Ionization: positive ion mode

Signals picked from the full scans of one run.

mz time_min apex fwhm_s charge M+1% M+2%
284.912 16.11 5.0e1 8 - - -
393.312 16.11 4.4e1 5 - - -
577.375 16.11 4.4e1 5 - - -
529.420 16.12 1.5e2 45 - - -
445.320 16.12 1.5e2 20 - - -
597.592 16.12 8.2e1 5 - - -
583.474 16.12 8.0e1 4 - - -
569.457 16.12 7.7e1 7 - - -
446.354 16.12 7.5e1 10 - - -
313.233 16.12 6.3e1 14 - - -
485.479 16.12 6.0e1 17 - - -
385.273 16.12 4.6e1 4 - - -
398.366 16.12 4.0e1 5 - - -
666.624 16.13 1.2e2 5 - - -
626.545 16.13 1.2e2 5 - - -
587.515 16.13 1.2e2 3 - - -
517.435 16.13 1.0e2 8 - - -
568.462 16.13 9.2e1 4 - - -
625.523 16.13 7.4e1 8 - - -
702.670 16.13 6.5e1 14 1 58 -
457.342 16.13 6.2e1 5 - - -
612.533 16.13 1.5e2 6 - - -
519.454 16.13 1.4e2 21 - - -
476.413 16.13 1.2e2 6 - - -
335.276 16.13 1.1e2 26 - - -
629.541 16.13 1.1e2 8 - - -
473.365 16.13 9.6e1 7 - - -
461.375 16.13 9.3e1 5 - - -
366.307 16.13 9.0e1 5 - - -
638.528 16.13 5.6e1 6 - - -
718.704 16.13 4.5e1 4 - - -
461.261 16.13 4.2e1 7 - - -
145.957 16.13 4.2e1 15 - - -
703.689 16.13 4.1e1 5 - - -
322.287 16.13 3.5e1 5 - - -
676.640 16.14 1.2e2 3 - - -
503.420 16.14 1.1e2 30 - - -
461.370 16.14 9.4e1 9 - - -
489.409 16.14 9.3e1 5 - - -
439.377 16.14 8.2e1 4 - - -
514.514 16.14 7.6e1 4 - - -
472.473 16.14 5.3e1 4 - - -
920.686 16.14 5.0e1 8 - - -
378.301 16.14 4.5e1 4 - - -
667.678 16.14 4.4e1 6 - - -
396.330 16.15 1.5e2 19 - - -
595.573 16.15 1.4e2 6 - - -
664.650 16.15 1.3e2 20 - - -
631.579 16.15 1.1e2 21 - - -
658.609 16.15 1.1e2 6 - - -
435.356 16.15 1.0e2 10 - - -
688.643 16.15 8.3e1 5 - - -
555.442 16.15 7.4e1 11 - - -
570.582 16.15 6.3e1 4 - - -
429.314 16.15 6.0e1 3 - - -
486.488 16.15 5.4e1 5 - - -
471.465 16.15 3.6e1 5 - - -
142.993 16.15 3.1e1 6 - - -
556.450 16.16 1.5e2 7 - - -
453.401 16.16 1.2e2 41 - - -
469.432 16.16 1.0e2 2 - - -
672.622 16.16 1.0e2 9 - - -
380.321 16.16 8.3e1 30 - - -
354.290 16.16 6.2e1 15 - - -
685.511 16.17 1.5e2 8 - - -
424.360 16.17 1.4e2 4 - - -
623.604 16.17 1.2e2 7 - - -
557.450 16.17 1.1e2 14 - - -
488.411 16.17 8.0e1 5 - - -
704.684 16.17 7.4e1 7 - - -
405.319 16.17 3.3e1 6 - - -
662.636 16.18 1.5e2 21 - - -
642.573 16.18 1.4e2 6 - - -
638.636 16.18 1.3e2 22 - - -
601.528 16.18 1.1e2 4 - - -
698.610 16.18 1.0e2 8 - - -
499.395 16.18 8.9e1 5 - - -
675.639 16.18 6.9e1 4 - - -
528.536 16.18 6.4e1 17 - - -
660.471 16.18 5.9e1 8 - - -
667.554 16.18 5.7e1 6 - - -
533.352 16.18 5.5e1 6 - - -
705.496 16.18 4.2e1 4 - - -
724.639 16.18 3.9e1 3 - - -
573.395 16.18 1.3e2 6 - - -
670.587 16.18 1.3e2 20 - - -
609.598 16.18 1.2e2 10 - - -
146.983 16.18 8.7e1 11 - - -
542.555 16.18 7.9e1 5 - - -
677.641 16.18 7.1e1 4 - - -
489.334 16.18 6.6e1 5 - - -
434.365 16.18 5.8e1 4 - - -
319.292 16.18 5.6e1 3 - - -
529.423 16.19 1.4e2 3 - - -
545.456 16.19 1.3e2 7 - - -
476.411 16.19 1.3e2 9 - - -
574.397 16.19 1.0e2 6 - - -
467.423 16.19 9.6e1 9 - - -
422.360 16.19 7.9e1 4 - - -
556.565 16.19 7.5e1 5 - - -
291.250 16.19 6.0e1 26 - - -
355.289 16.19 5.3e1 5 - - -
679.440 16.19 5.0e1 5 - - -
788.602 16.19 3.8e1 5 - - -
626.553 16.20 1.4e2 4 - - -
441.360 16.20 1.3e2 7 - - -
690.654 16.20 1.0e2 8 - - -
439.386 16.20 9.4e1 9 - - -
666.666 16.20 8.9e1 4 - - -
678.670 16.20 8.0e1 3 - - -
456.445 16.20 7.6e1 4 - - -
712.618 16.20 7.3e1 6 - - -
338.338 16.20 6.6e1 13 - - -
732.716 16.20 4.6e1 5 - - -
395.337 16.20 4.6e1 3 - - -
610.162 16.20 3.9e1 5 - - -
282.278 16.20 3.8e1 4 - - -
598.506 16.21 1.5e2 12 - - -
573.408 16.21 1.5e2 4 - - -
531.437 16.21 1.4e2 4 - - -
640.562 16.21 1.3e2 4 - - -
366.314 16.21 1.0e2 11 - - -
645.589 16.21 1.0e2 4 - - -
421.344 16.21 8.4e1 33 - - -
582.474 16.21 6.6e1 4 - - -
368.305 16.21 6.3e1 32 - - -
514.523 16.21 5.3e1 3 - - -
790.560 16.21 4.8e1 4 - - -
243.882 16.21 4.4e1 5 - - -
406.334 16.21 4.3e1 11 - - -
802.610 16.21 3.7e1 4 - - -
383.323 16.21 3.3e1 5 - - -
410.348 16.22 1.5e2 15 - - -
516.437 16.22 1.2e2 47 - - -
686.513 16.22 9.4e1 7 - - -
515.410 16.22 9.2e1 10 - - -
659.497 16.22 7.9e1 10 - - -
625.520 16.22 6.8e1 5 - - -
409.349 16.22 6.4e1 23 - - -
486.494 16.22 5.6e1 4 - - -
432.348 16.22 4.7e1 8 - - -
498.384 16.23 1.4e2 6 - - -
479.413 16.23 1.3e2 7 - - -
477.400 16.23 1.2e2 27 - - -
573.496 16.23 1.1e2 13 - - -
451.384 16.23 1.1e2 20 - - -
661.620 16.23 8.2e1 15 - - -
703.534 16.23 7.6e1 8 - - -
182.965 16.23 6.5e1 13 - - -
689.648 16.23 5.4e1 5 - - -
738.658 16.23 3.7e1 5 - - -
543.562 16.23 3.5e1 5 - - -
678.248 16.23 3.1e1 4 - - -
584.488 16.24 1.3e2 11 - - -
470.456 16.24 1.1e2 9 - - -
631.584 16.24 1.0e2 3 - - -
527.418 16.24 9.7e1 14 - - -
394.337 16.24 8.2e1 6 - - -
669.567 16.24 8.1e1 4 - - -
671.583 16.24 7.5e1 3 - - -
702.664 16.24 6.5e1 6 - - -
575.404 16.24 6.4e1 5 - - -
442.429 16.24 6.0e1 6 - - -
617.456 16.24 5.7e1 7 - - -
697.598 16.24 5.5e1 5 - - -
663.442 16.24 4.9e1 2 - - -
472.471 16.24 4.6e1 2 - - -
691.665 16.24 4.5e1 5 - - -
834.601 16.24 4.1e1 6 - - -
595.580 16.24 1.4e2 10 - - -
452.401 16.24 1.4e2 12 - - -
545.465 16.24 1.3e2 23 - - -
633.592 16.24 1.3e2 29 - - -
502.417 16.24 1.0e2 8 - - -
746.548 16.24 8.4e1 20 - - -
429.310 16.24 7.2e1 20 - - -
696.620 16.24 7.2e1 4 - - -
407.333 16.24 5.1e1 18 - - -
571.461 16.25 1.3e2 10 - - -
587.513 16.25 1.2e2 7 - - -
491.412 16.25 1.2e2 7 - - -
627.537 16.25 1.1e2 9 - - -
638.638 16.25 1.1e2 8 - - -
437.367 16.25 1.0e2 9 - - -
473.359 16.25 9.0e1 3 - - -
448.372 16.25 8.9e1 18 - - -
624.525 16.25 8.5e1 7 - - -
217.106 16.25 6.4e1 25 - - -
365.284 16.25 6.2e1 15 - - -
652.560 16.25 6.1e1 5 - - -
611.162 16.25 5.3e1 3 - - -
371.096 16.26 1.5e2 4 1 35 -
423.350 16.26 1.1e2 4 - - -
690.664 16.26 1.0e2 15 - - -
585.484 16.26 1.0e2 8 - - -
629.559 16.26 1.0e2 8 - - -
649.617 16.26 9.3e1 9 - - -
611.610 16.26 8.3e1 6 - - -
445.115 16.26 6.9e1 2 - - -
596.497 16.26 6.9e1 5 - - -
661.488 16.26 5.5e1 4 - - -
381.312 16.26 5.3e1 5 - - -
635.140 16.26 5.2e1 2 - - -
593.144 16.26 5.1e1 2 - - -
679.674 16.26 4.7e1 3 - - -
621.407 16.26 4.4e1 5 - - -
594.150 16.26 4.4e1 2 - - -
517.431 16.27 1.1e2 6 - - -
527.422 16.27 9.9e1 5 - - -
633.143 16.27 9.1e1 4 - - -
465.409 16.27 9.1e1 3 - - -
426.387 16.27 7.1e1 4 - - -
680.676 16.27 6.9e1 10 - - -
675.640 16.27 6.4e1 3 - - -
511.382 16.27 4.5e1 8 - - -
707.689 16.27 4.3e1 5 - - -
494.807 16.27 4.2e1 5 - - -
612.164 16.27 4.0e1 4 - - -
513.392 16.28 1.1e2 6 - - -
613.520 16.28 1.1e2 5 - - -
702.523 16.28 1.0e2 5 - - -
367.304 16.28 9.1e1 23 - - -
514.425 16.28 8.9e1 6 - - -
663.633 16.28 8.5e1 6 - - -
500.405 16.28 6.4e1 4 - - -
584.591 16.28 6.0e1 8 - - -
719.401 16.28 5.1e1 3 - - -
695.580 16.28 4.8e1 4 - - -
791.567 16.28 3.6e1 10 - - -
468.439 16.29 1.3e2 10 - - -
436.382 16.29 9.7e1 3 - - -
673.615 16.29 6.0e1 5 - - -
754.645 16.29 4.5e1 6 - - -
485.376 16.29 1.2e2 12 - - -
461.376 16.29 1.0e2 2 - - -
411.351 16.29 9.3e1 36 - - -
514.417 16.29 7.5e1 7 - - -
554.429 16.29 6.2e1 5 - - -
103.958 16.29 5.9e1 60 - - -
714.663 16.29 5.0e1 8 - - -
964.696 16.29 4.9e1 6 - - -
195.123 16.29 3.5e1 12 - - -
478.421 16.30 1.3e2 4 - - -
674.632 16.30 1.2e2 19 - - -
640.571 16.30 1.0e2 4 - - -
688.646 16.30 1.0e2 7 - - -
616.451 16.30 8.2e1 16 - - -
499.494 16.30 5.8e1 19 - - -
427.386 16.30 4.6e1 4 - - -
353.287 16.30 4.4e1 14 - - -
619.577 16.31 1.4e2 13 - - -
678.658 16.31 9.0e1 3 - - -
699.589 16.31 8.3e1 4 - - -
394.333 16.31 7.6e1 3 - - -
669.551 16.31 7.2e1 6 - - -
434.362 16.31 6.6e1 8 - - -
182.191 16.31 3.1e1 5 - - -
498.388 16.32 1.3e2 78 - - -
613.508 16.32 1.1e2 3 - - -
655.260 16.32 7.6e1 4 - - -
716.677 16.32 7.4e1 6 - - -
697.612 16.32 6.0e1 4 - - -
291.249 16.32 5.8e1 11 - - -
747.554 16.32 5.7e1 12 - - -
688.501 16.32 4.6e1 11 - - -
676.648 16.33 1.4e2 31 - - -
583.578 16.33 1.1e2 9 - - -
513.505 16.33 9.7e1 8 - - -
380.322 16.33 9.6e1 6 - - -
425.368 16.33 9.5e1 14 - - -
925.610 16.33 9.5e1 5 - - -
469.355 16.33 9.2e1 9 - - -
470.454 16.33 9.0e1 4 - - -
146.982 16.33 8.5e1 36 - - -
661.609 16.33 7.9e1 6 - - -
692.682 16.33 7.5e1 9 - - -
457.342 16.33 6.7e1 10 - - -
639.632 16.33 6.3e1 4 - - -
969.647 16.33 6.1e1 4 - - -
412.379 16.33 5.5e1 3 - - -
733.534 16.33 3.5e1 5 - - -
920.667 16.34 1.4e2 8 1 56 27
379.299 16.34 1.3e2 104 - - -
441.357 16.34 1.3e2 3 - - -
658.608 16.34 1.1e2 12 - - -
483.458 16.34 1.1e2 4 - - -
475.382 16.34 9.2e1 4 - - -
659.508 16.34 8.8e1 4 - - -
649.628 16.34 8.5e1 4 - - -
371.267 16.34 5.9e1 4 - - -
941.614 16.34 5.1e1 3 - - -
612.525 16.35 1.4e2 13 - - -
437.374 16.35 9.5e1 5 - - -
474.390 16.35 9.1e1 26 - - -
925.623 16.35 8.5e1 5 - - -
377.292 16.35 8.3e1 20 - - -
415.296 16.35 8.3e1 23 - - -
679.658 16.35 5.7e1 3 - - -
598.612 16.35 5.2e1 4 - - -
626.544 16.35 1.3e2 7 - - -
533.474 16.35 1.2e2 4 - - -
335.273 16.35 1.2e2 23 - - -
467.416 16.35 1.2e2 6 - - -
426.394 16.35 7.6e1 13 - - -
660.477 16.35 6.4e1 5 - - -
727.592 16.35 6.1e1 6 - - -
718.694 16.35 6.0e1 7 - - -
313.235 16.35 5.5e1 25 - - -
795.536 16.35 3.8e1 5 - - -
495.447 16.36 1.2e2 3 - - -
475.389 16.36 9.4e1 5 - - -
486.386 16.36 6.8e1 5 - - -
702.669 16.36 6.4e1 11 - - -
575.404 16.36 5.8e1 5 - - -
760.553 16.36 5.3e1 5 - - -
472.370 16.36 5.0e1 6 - - -
609.588 16.37 1.3e2 16 - - -
654.593 16.37 1.0e2 5 - - -
525.403 16.37 6.8e1 6 - - -
402.288 16.37 5.6e1 17 - - -
371.273 16.37 5.3e1 3 - - -
881.597 16.38 1.4e2 5 1 53 -
487.368 16.38 1.4e2 6 - - -
599.494 16.38 1.1e2 4 - - -
463.382 16.38 1.0e2 7 - - -
503.415 16.38 9.6e1 5 - - -
573.504 16.38 9.0e1 5 - - -
354.286 16.38 6.7e1 17 - - -
716.533 16.38 5.1e1 6 - - -
431.327 16.38 4.7e1 3 - - -
382.338 16.38 3.9e1 4 - - -
704.500 16.38 3.8e1 6 - - -
539.521 16.39 1.5e2 6 - - -
621.591 16.39 1.5e2 20 - - -
441.362 16.39 1.4e2 5 - - -
702.518 16.39 1.1e2 6 - - -
435.359 16.39 1.0e2 33 - - -
437.366 16.39 9.5e1 4 - - -
502.423 16.39 9.3e1 5 - - -
501.402 16.39 8.4e1 3 - - -
890.646 16.39 5.7e1 5 - - -
610.174 16.39 5.0e1 7 - - -
626.548 16.40 1.3e2 8 - - -
547.486 16.40 1.2e2 7 - - -
447.354 16.40 1.1e2 22 - - -
623.601 16.40 1.1e2 4 - - -
672.622 16.40 9.5e1 8 - - -
568.461 16.40 9.1e1 13 - - -
690.671 16.40 8.5e1 5 - - -
527.521 16.40 8.5e1 7 - - -
513.406 16.40 8.4e1 5 - - -
556.568 16.40 6.7e1 6 - - -
878.621 16.40 3.5e1 4 - - -
494.804 16.40 3.3e1 4 - - -
848.626 16.40 3.2e1 4 - - -
396.329 16.40 1.5e2 16 - - -
530.444 16.40 1.3e2 4 - - -
585.499 16.40 1.2e2 8 - - -
515.414 16.40 1.0e2 3 - - -
461.369 16.40 9.9e1 20 - - -
443.334 16.40 9.6e1 6 - - -
469.429 16.40 9.4e1 5 - - -
706.674 16.40 7.4e1 6 - - -
655.549 16.40 7.2e1 8 - - -
659.606 16.40 7.0e1 10 - - -
419.334 16.40 5.7e1 9 - - -
519.448 16.41 1.3e2 13 - - -
420.353 16.41 4.6e1 3 - - -
689.664 16.41 3.8e1 5 - - -
635.599 16.42 1.2e2 11 - - -
451.389 16.42 9.6e1 4 - - -
846.627 16.42 7.3e1 6 - - -
457.348 16.42 6.8e1 13 - - -
740.632 16.42 6.5e1 5 - - -
349.283 16.42 4.4e1 12 - - -
369.313 16.42 4.2e1 5 - - -
149.023 16.42 4.0e1 7 - - -
626.535 16.43 1.2e2 4 - - -
484.480 16.43 9.1e1 17 - - -
726.624 16.43 8.1e1 8 - - -
802.608 16.43 7.1e1 5 - - -
446.339 16.43 6.8e1 5 - - -
554.430 16.43 5.9e1 4 - - -
381.312 16.43 5.0e1 6 - - -
402.281 16.43 4.8e1 5 - - -
804.609 16.43 4.2e1 5 - - -
553.541 16.44 1.4e2 3 - - -
490.427 16.44 1.3e2 7 - - -
746.549 16.44 1.2e2 7 1 51 -
463.390 16.44 1.0e2 16 - - -
540.424 16.44 8.4e1 24 - - -
623.613 16.44 8.2e1 5 - - -
616.443 16.44 7.6e1 8 - - -
809.514 16.44 5.8e1 5 - - -
673.622 16.44 5.8e1 6 - - -
612.635 16.44 5.5e1 6 - - -
412.378 16.44 5.4e1 8 - - -
486.492 16.44 4.8e1 5 - - -
619.578 16.45 1.4e2 17 - - -
545.456 16.45 1.2e2 4 - - -
